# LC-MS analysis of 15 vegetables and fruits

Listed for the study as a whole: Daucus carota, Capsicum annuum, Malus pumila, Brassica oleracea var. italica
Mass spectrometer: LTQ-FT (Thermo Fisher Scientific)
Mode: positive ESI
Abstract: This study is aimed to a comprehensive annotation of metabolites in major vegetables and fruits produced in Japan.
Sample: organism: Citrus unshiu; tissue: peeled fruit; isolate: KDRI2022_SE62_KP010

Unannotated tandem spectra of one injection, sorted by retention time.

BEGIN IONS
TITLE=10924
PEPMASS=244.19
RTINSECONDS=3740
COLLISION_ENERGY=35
226.11 999
END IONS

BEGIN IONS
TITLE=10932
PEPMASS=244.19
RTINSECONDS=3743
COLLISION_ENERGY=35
226.10 999
END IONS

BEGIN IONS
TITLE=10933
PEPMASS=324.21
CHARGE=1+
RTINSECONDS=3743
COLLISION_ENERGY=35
212.02 44
268.17 999
306.16 24
END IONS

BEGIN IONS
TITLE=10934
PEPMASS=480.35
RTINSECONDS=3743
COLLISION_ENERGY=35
206.09 34
224.11 76
282.39 39
300.30 94
318.36 999
360.53 49
444.28 74
462.34 155
END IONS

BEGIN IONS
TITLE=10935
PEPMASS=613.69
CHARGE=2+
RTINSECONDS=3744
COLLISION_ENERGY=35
267.17 354
283.21 276
393.46 222
451.09 291
500.47 211
526.62 263
530.46 212
533.03 356
545.86 333
553.55 275
555.63 291
560.69 788
568.39 466
583.74 282
595.50 943
596.29 999
597.52 308
605.13 815
723.50 213
826.83 347
857.77 250
896.22 226
END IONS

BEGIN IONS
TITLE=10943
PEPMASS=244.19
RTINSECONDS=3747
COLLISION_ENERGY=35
226.09 999
END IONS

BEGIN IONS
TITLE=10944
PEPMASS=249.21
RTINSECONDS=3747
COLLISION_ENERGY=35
100.95 48
114.92 364
116.86 131
133.04 39
150.94 34
158.99 38
173.00 999
175.03 100
177.17 22
187.15 24
189.04 47
190.14 21
191.19 51
193.11 53
203.13 90
207.03 61
207.99 28
220.30 24
221.00 57
231.12 372
END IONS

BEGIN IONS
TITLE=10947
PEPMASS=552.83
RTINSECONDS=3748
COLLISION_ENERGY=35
194.24 213
239.40 270
255.20 249
257.96 311
259.04 482
281.53 270
287.26 218
365.13 205
372.21 219
381.23 221
391.10 207
444.57 353
453.21 258
481.11 251
492.59 218
495.10 361
506.25 349
517.02 437
533.93 999
535.11 650
536.00 712
543.23 416
END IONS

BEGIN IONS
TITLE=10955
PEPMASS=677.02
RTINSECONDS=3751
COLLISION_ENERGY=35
283.07 747
298.18 261
325.00 302
371.90 420
383.52 507
433.05 266
440.34 309
453.09 447
454.51 658
473.30 384
489.50 326
532.33 256
600.20 260
630.16 999
631.25 439
640.31 564
649.31 461
657.96 396
658.66 574
659.39 362
660.37 260
666.42 479
END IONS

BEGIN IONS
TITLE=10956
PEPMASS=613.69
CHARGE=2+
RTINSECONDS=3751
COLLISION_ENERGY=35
277.10 281
308.43 195
353.36 140
370.99 145
394.48 122
402.46 126
419.98 124
422.93 213
443.18 147
451.79 155
469.54 172
483.49 167
542.10 177
543.12 164
554.54 447
555.42 141
562.21 217
568.54 733
595.88 999
597.17 716
873.62 191
926.33 137
END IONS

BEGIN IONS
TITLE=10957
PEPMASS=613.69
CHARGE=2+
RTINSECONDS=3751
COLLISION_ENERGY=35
249.02 427
254.43 334
294.22 203
310.30 165
387.27 188
424.72 213
454.01 270
510.80 227
525.37 171
539.54 374
545.85 443
554.25 180
555.24 401
558.21 171
564.01 228
584.89 449
596.13 999
598.76 313
600.43 214
604.57 296
622.24 202
986.93 178
END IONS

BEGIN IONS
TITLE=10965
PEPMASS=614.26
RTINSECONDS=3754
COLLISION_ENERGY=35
189.14 171
293.17 178
308.20 189
421.21 178
434.52 393
467.43 367
506.00 170
512.08 370
526.18 199
537.45 234
540.60 433
555.69 256
556.39 218
563.97 471
568.01 598
569.51 445
570.47 374
578.30 178
587.60 371
596.10 999
597.26 839
600.94 198
END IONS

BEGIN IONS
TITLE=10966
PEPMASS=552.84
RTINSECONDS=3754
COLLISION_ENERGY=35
250.14 198
293.28 183
323.06 223
365.24 175
367.37 230
373.19 200
379.23 169
405.53 176
407.41 323
478.78 199
493.31 539
495.98 215
506.84 689
516.40 222
517.27 299
523.05 250
534.29 999
535.44 428
536.39 194
539.00 250
543.58 482
544.38 210
END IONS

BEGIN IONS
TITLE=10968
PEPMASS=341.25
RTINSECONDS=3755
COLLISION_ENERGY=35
121.00 35
134.93 27
247.22 50
305.20 35
313.32 23
323.29 999
341.13 20
END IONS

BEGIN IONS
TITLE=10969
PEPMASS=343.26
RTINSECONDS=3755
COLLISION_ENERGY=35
307.17 52
325.22 999
END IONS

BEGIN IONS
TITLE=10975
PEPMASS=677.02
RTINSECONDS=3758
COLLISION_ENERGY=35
298.33 237
329.42 448
355.20 343
360.46 487
411.31 514
425.73 321
427.17 317
431.21 267
551.16 258
573.32 308
575.68 244
590.06 548
599.46 260
614.23 333
622.53 237
631.45 430
640.42 244
643.74 713
648.37 999
653.39 390
657.80 435
659.65 470
END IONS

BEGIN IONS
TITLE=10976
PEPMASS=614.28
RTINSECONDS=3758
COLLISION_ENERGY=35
275.29 213
307.29 279
349.20 190
394.45 338
483.51 277
509.59 303
517.20 236
518.29 307
524.01 230
526.16 361
565.56 398
570.26 607
571.67 205
577.85 999
580.13 233
583.85 233
585.80 475
590.59 184
592.88 260
595.93 986
596.61 465
600.20 209
END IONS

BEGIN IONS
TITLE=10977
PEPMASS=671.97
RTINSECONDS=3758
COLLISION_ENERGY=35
222.94 117
299.38 107
346.33 288
368.20 169
423.29 110
453.42 156
491.33 145
499.27 126
527.77 105
589.92 105
597.96 203
602.21 119
613.11 129
613.95 129
616.55 185
623.54 104
627.26 104
644.29 452
645.40 155
653.21 574
654.26 999
655.09 149
END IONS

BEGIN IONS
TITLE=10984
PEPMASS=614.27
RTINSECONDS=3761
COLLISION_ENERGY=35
331.32 99
338.50 110
405.21 122
433.19 88
434.26 192
440.19 217
465.07 90
465.90 91
490.13 232
494.49 100
525.42 115
528.26 90
537.53 95
550.27 91
555.18 112
556.38 93
564.03 551
569.35 112
570.17 178
595.53 999
596.21 625
605.09 183
END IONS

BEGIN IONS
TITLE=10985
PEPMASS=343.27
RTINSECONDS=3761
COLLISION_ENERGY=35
307.24 44
325.23 999
END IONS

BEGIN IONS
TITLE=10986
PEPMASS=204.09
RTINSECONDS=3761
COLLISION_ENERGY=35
67.83 23
83.84 61
84.90 20
95.87 258
96.96 67
109.99 29
113.89 924
125.91 500
126.94 61
137.99 377
143.97 472
145.03 41
150.03 126
155.93 216
162.11 60
168.00 999
176.17 39
185.99 449
END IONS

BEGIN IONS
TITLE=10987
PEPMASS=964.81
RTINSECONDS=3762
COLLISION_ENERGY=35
620.15 499
741.64 591
764.31 607
802.33 452
833.59 264
843.30 745
862.16 492
863.43 471
893.84 619
918.59 239
941.54 999
945.82 355
END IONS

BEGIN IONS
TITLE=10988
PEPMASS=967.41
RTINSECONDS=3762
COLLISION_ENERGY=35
595.23 95
605.28 43
630.93 999
789.42 565
877.10 255
END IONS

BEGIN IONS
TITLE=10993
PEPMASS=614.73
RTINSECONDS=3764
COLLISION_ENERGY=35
307.36 278
323.18 233
361.37 162
366.80 168
369.16 412
385.17 152
395.33 151
416.35 143
425.09 161
493.57 227
499.32 154
519.02 177
544.83 149
554.25 155
555.31 234
557.44 316
570.37 477
578.91 143
584.63 243
587.01 301
596.33 999
597.49 422
END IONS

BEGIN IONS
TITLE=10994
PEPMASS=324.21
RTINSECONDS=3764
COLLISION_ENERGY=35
212.02 30
268.16 999
306.12 23
END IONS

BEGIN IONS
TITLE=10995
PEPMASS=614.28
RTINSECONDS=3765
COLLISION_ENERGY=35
243.20 307
305.25 177
319.33 206
333.96 203
344.91 276
411.18 247
498.55 206
500.55 300
510.50 364
516.11 227
518.65 328
525.76 172
538.05 242
552.23 178
554.03 283
566.86 266
570.25 296
578.59 249
586.56 214
596.46 999
597.42 168
603.50 176
END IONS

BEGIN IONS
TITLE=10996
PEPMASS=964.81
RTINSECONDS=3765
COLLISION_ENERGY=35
271.20 389
550.50 601
612.41 436
784.25 591
801.35 501
809.51 767
896.54 999
918.91 957
END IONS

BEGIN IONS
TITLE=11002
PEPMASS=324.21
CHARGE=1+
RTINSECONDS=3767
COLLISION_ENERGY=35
212.03 30
268.13 999
306.15 21
END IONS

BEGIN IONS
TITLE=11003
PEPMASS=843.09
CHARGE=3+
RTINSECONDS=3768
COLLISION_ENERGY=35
465.92 288
514.38 69
517.30 113
535.12 249
561.28 70
631.53 221
667.44 106
695.28 532
709.16 85
745.52 272
746.76 525
763.42 77
782.52 360
785.38 387
806.31 358
824.41 999
825.92 128
END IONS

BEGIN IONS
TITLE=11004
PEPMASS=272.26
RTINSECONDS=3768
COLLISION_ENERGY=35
117.98 20
212.16 32
254.24 999
END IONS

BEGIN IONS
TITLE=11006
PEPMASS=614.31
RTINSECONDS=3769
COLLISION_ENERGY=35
243.05 133
323.30 118
383.26 159
410.42 109
426.48 149
464.31 143
470.15 135
473.60 277
475.27 200
517.47 145
524.36 392
527.83 225
540.31 122
552.05 123
553.43 258
568.69 156
572.96 225
581.82 246
582.53 288
586.61 122
587.34 250
596.22 999
END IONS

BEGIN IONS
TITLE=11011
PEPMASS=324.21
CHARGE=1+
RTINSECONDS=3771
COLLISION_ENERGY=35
212.08 32
268.16 999
END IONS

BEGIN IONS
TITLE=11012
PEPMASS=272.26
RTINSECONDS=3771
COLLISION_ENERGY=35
212.23 33
254.19 999
END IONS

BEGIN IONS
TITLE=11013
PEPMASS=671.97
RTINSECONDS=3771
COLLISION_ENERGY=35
281.10 290
297.19 259
353.44 376
359.09 281
365.32 379
411.54 260
437.41 306
441.42 307
485.45 519
491.23 334
515.96 369
567.43 333
582.02 465
597.57 579
611.57 240
631.77 322
636.27 652
639.95 396
648.58 299
653.61 999
654.40 306
663.34 293
END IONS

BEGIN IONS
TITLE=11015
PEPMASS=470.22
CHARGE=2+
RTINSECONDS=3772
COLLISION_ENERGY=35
138.07 90
150.14 61
157.03 52
159.12 39
204.12 225
239.13 47
268.75 49
378.34 38
394.95 47
396.30 71
408.15 37
410.07 40
411.40 45
425.87 60
429.30 62
435.36 49
442.44 37
452.35 203
453.15 58
470.30 47
681.51 75
736.26 999
END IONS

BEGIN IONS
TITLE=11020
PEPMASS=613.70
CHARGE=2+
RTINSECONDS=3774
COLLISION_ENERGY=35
190.99 342
387.04 228
400.17 442
434.30 277
452.21 360
463.12 179
483.59 160
484.43 264
524.82 262
526.34 437
555.01 195
557.70 285
563.21 204
570.25 372
571.39 222
572.93 232
578.23 206
591.25 305
595.34 208
596.31 999
597.48 976
802.84 220
END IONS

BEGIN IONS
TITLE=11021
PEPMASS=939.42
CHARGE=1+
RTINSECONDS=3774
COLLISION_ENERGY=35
282.25 30
300.32 229
367.36 36
437.04 36
560.20 231
622.36 31
640.20 69
735.58 53
736.35 999
896.41 28
920.80 63
END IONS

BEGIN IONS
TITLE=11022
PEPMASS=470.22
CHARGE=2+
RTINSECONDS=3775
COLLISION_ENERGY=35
143.85 54
167.32 54
204.15 338
262.43 112
263.33 56
350.27 124
367.63 76
379.20 74
379.99 92
396.28 50
398.08 58
410.43 160
416.43 58
425.43 74
429.42 344
442.35 74
447.24 95
452.11 472
452.98 53
456.10 84
646.38 108
736.34 999
END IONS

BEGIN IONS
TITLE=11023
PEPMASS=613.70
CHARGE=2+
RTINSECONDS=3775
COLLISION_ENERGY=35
275.28 220
287.06 255
318.46 127
341.80 195
353.29 124
370.55 142
426.08 135
448.70 205
469.68 160
498.50 130
518.53 273
521.00 338
524.34 181
527.60 139
570.20 353
577.95 388
583.15 141
596.25 999
597.50 161
605.48 185
761.23 216
958.90 215
END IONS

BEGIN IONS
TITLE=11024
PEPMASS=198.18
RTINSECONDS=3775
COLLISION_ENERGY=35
66.89 171
68.87 473
71.91 232
78.94 158
80.88 450
82.94 999
85.95 194
92.95 341
94.97 498
96.96 703
99.92 308
106.88 530
110.96 294
113.93 361
120.97 490
124.16 143
128.02 284
134.92 186
138.05 158
152.01 205
180.11 378
181.14 175
END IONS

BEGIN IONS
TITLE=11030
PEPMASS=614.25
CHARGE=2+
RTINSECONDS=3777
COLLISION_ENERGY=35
295.23 253
434.27 276
467.19 135
477.18 154
494.13 209
507.49 129
524.19 176
533.90 212
552.37 197
555.56 159
556.72 411
562.14 311
568.51 287
572.98 137
578.29 211
592.95 184
595.77 999
596.45 170
602.14 730
605.02 187
606.86 502
617.87 281
END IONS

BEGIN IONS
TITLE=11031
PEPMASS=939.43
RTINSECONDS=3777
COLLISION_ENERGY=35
300.41 198
560.38 136
639.86 141
736.33 999
892.90 34
893.84 31
919.89 27
921.62 22
END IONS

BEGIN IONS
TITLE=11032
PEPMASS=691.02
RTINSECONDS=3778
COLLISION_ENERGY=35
216.05 185
303.30 256
325.27 355
356.08 448
395.45 194
399.34 607
455.95 161
485.13 206
492.87 265
499.08 269
505.00 202
505.74 168
510.31 263
530.21 380
538.26 348
542.53 513
593.04 265
599.31 160
655.37 402
672.83 322
673.67 999
678.18 470
END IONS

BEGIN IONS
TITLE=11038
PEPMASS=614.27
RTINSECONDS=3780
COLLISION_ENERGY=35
193.05 167
230.29 247
415.94 217
452.11 258
455.39 187
458.20 204
485.13 191
499.49 156
502.12 294
512.81 228
516.12 415
519.21 456
540.40 379
553.85 412
567.69 386
571.23 191
575.30 281
579.38 221
586.52 540
593.97 200
596.29 999
597.30 500
END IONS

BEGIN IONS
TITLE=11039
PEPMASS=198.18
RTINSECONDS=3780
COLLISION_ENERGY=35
66.89 209
68.98 451
70.89 164
71.94 231
78.92 228
80.90 711
82.93 999
85.97 213
92.87 428
94.98 487
96.83 973
99.98 422
107.04 604
110.90 507
114.05 432
120.93 492
124.05 190
128.03 278
139.10 171
152.05 238
155.91 160
180.06 739
END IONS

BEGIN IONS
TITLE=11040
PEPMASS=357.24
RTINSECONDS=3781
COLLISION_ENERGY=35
209.10 45
213.15 23
245.24 24
263.25 24
268.91 26
283.18 32
311.22 21
321.20 126
329.15 24
339.23 999
347.82 23
END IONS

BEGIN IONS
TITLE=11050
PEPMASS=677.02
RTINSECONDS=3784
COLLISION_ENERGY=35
267.28 290
341.27 282
446.43 590
469.66 538
479.10 329
504.58 240
507.34 260
533.18 308
548.05 352
560.27 334
593.36 365
600.46 303
612.06 297
616.43 301
630.12 907
631.18 364
643.25 470
648.50 393
653.35 766
658.77 286
659.71 359
667.94 999
END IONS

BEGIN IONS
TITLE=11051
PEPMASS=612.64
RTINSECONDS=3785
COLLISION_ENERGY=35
239.92 134
266.76 141
324.55 134
407.11 136
441.69 241
446.74 180
449.21 192
450.11 197
464.85 227
466.06 188
481.93 134
491.32 186
492.20 170
499.81 123
501.54 115
527.07 137
552.13 182
556.46 297
576.33 261
594.21 999
595.49 120
597.82 252
END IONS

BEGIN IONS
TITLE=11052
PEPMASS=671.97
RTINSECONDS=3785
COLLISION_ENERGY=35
211.08 432
236.05 339
276.12 499
393.40 366
406.48 326
427.35 583
445.26 450
446.13 349
479.28 351
492.97 541
494.14 332
529.36 463
573.32 999
583.29 501
593.31 664
597.30 646
611.60 655
615.91 634
634.36 690
640.05 431
651.45 374
653.25 765
END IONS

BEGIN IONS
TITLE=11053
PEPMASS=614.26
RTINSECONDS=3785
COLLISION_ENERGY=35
216.50 447
235.16 361
281.13 372
323.32 491
371.01 631
381.40 321
395.33 423
449.57 433
462.82 376
553.82 974
554.95 332
555.57 416
560.13 321
567.65 326
568.53 927
569.84 459
577.90 792
586.48 999
588.57 305
595.30 866
596.44 695
605.23 695
END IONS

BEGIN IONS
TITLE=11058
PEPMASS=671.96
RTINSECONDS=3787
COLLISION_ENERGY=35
309.00 264
321.35 207
360.42 179
399.53 208
405.23 196
433.76 272
439.21 309
445.56 625
465.12 483
495.59 328
527.01 259
539.16 346
549.10 324
565.25 329
597.25 258
612.08 298
625.29 249
635.04 347
635.92 232
639.33 326
652.50 251
654.52 999
END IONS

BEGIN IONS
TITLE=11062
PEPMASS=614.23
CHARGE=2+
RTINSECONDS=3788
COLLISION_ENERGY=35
239.30 154
278.00 114
313.11 80
343.14 81
367.34 195
397.02 101
457.40 103
481.23 74
511.59 195
535.37 94
537.46 104
540.41 111
542.57 140
556.28 90
568.67 491
576.72 92
578.53 96
593.73 278
595.91 999
596.74 88
597.44 106
769.17 221
END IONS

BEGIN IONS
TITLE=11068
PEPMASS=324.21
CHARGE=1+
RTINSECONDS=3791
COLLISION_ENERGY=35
212.10 31
268.18 999
306.12 23
END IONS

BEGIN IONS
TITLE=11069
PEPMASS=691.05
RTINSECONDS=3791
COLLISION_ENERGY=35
253.03 275
297.39 431
313.02 222
352.22 221
381.94 316
392.22 205
394.31 325
395.27 490
519.17 408
531.32 205
547.26 274
591.87 999
620.26 310
627.33 195
647.14 371
653.33 334
655.20 472
660.56 240
661.46 390
663.81 245
672.38 999
673.89 201
END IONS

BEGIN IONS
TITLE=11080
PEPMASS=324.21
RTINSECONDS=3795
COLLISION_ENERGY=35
212.12 40
268.17 999
306.15 21
END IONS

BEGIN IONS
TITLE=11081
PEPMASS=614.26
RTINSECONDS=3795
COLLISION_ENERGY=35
223.17 457
264.95 376
309.00 663
385.43 471
432.24 401
441.34 655
442.21 531
467.11 474
524.55 485
553.49 630
555.22 775
556.11 383
563.22 470
570.37 566
571.84 497
572.89 485
576.01 763
578.11 424
583.38 547
595.29 681
596.33 413
597.26 999
END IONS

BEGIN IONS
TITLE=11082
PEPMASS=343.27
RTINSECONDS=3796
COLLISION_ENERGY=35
150.91 33
226.03 22
247.13 24
268.03 37
307.13 26
311.08 60
325.24 999
END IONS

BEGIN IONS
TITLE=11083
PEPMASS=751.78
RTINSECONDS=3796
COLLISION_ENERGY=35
255.04 170
397.42 349
467.21 160
469.44 218
515.45 170
559.19 344
572.78 180
617.31 208
631.95 237
655.03 270
677.10 203
680.80 218
691.41 309
703.64 365
705.16 648
710.46 289
723.61 470
727.56 696
733.46 999
737.17 604
746.19 214
751.46 317
END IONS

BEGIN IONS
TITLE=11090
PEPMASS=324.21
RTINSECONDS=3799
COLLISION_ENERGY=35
212.13 33
268.11 999
END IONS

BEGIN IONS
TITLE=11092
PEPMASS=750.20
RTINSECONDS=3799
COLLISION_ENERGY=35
343.32 259
387.09 230
407.04 246
411.55 352
427.21 374
431.39 599
471.20 346
564.43 204
589.29 727
606.54 278
609.38 487
642.37 561
660.98 441
679.99 291
691.84 777
703.65 662
706.23 855
711.27 222
714.12 331
722.29 476
732.75 999
749.97 284
END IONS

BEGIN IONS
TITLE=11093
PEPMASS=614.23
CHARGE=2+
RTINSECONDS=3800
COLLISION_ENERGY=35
281.20 209
295.24 191
323.18 337
328.31 185
350.75 218
385.48 159
406.33 183
428.11 308
448.07 174
477.23 180
510.34 186
517.68 230
519.82 157
523.64 217
525.32 271
541.87 228
572.67 369
576.67 205
578.35 234
595.84 999
596.92 304
666.32 174
END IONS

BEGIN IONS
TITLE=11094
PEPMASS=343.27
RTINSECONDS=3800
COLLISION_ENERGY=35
150.96 29
268.02 26
307.23 35
311.09 64
325.26 999
END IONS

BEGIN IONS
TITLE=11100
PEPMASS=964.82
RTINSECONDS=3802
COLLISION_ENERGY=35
510.02 307
656.20 241
770.73 409
918.82 344
928.80 658
944.25 406
946.27 154
954.71 999
963.23 314
END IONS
